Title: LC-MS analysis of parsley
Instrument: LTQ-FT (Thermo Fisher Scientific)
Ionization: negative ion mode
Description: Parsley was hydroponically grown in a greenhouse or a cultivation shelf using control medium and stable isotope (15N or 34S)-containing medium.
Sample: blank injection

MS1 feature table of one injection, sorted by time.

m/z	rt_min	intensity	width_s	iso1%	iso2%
504.2102	102.73	1.5e3	38	-	-
269.2123	102.73	1.4e3	18	-	-
426.2446	102.73	1.3e3	86	-	-
449.3824	102.73	1.3e3	45	-	-
557.3101	102.73	1.1e3	20	-	-
762.6010	102.77	2.1e3	187	-	-
367.2469	102.77	2.1e3	36	-	-
545.2828	102.77	1.6e3	28	-	-
767.5513	102.77	1.5e3	53	-	-
788.4427	102.77	1.5e3	43	-	-
821.5651	102.77	1.4e3	104	-	-
634.2962	102.77	1.3e3	36	-	-
595.2389	102.77	1.3e3	30	-	-
253.2537	102.77	1.2e3	15	-	-
517.3488	102.81	2.3e3	200	-	-
1020.8223	102.81	2.3e3	25	-	-
705.5553	102.81	2.3e3	15	-	-
645.5502	102.81	2.2e3	116	-	-
641.5737	102.81	2.1e3	223	-	-
1107.0672	102.81	1.8e3	25	-	-
693.5451	102.81	1.6e3	36	-	-
325.2568	102.81	1.5e3	35	-	-
502.4978	102.81	1.5e3	35	-	-
509.2796	102.81	1.5e3	172	-	-
504.2130	102.81	1.5e3	51	-	-
513.2274	102.81	1.3e3	71	-	-
473.2535	102.81	1.3e3	58	-	-
413.2504	102.81	1.3e3	18	-	-
496.3141	102.86	2.3e3	63	-	-
887.6081	102.86	1.7e3	74	-	-
447.2424	102.86	1.6e3	71	-	-
759.5329	102.86	1.5e3	33	-	-
547.2721	102.86	1.2e3	28	-	-
516.3041	102.86	1.1e3	23	-	-
767.5647	102.90	2.2e3	198	-	-
577.3181	102.90	1.9e3	162	-	-
679.5318	102.90	1.9e3	35	-	-
775.5198	102.90	1.7e3	28	-	-
450.3154	102.90	1.5e3	28	-	-
829.5473	102.90	1.4e3	94	-	-
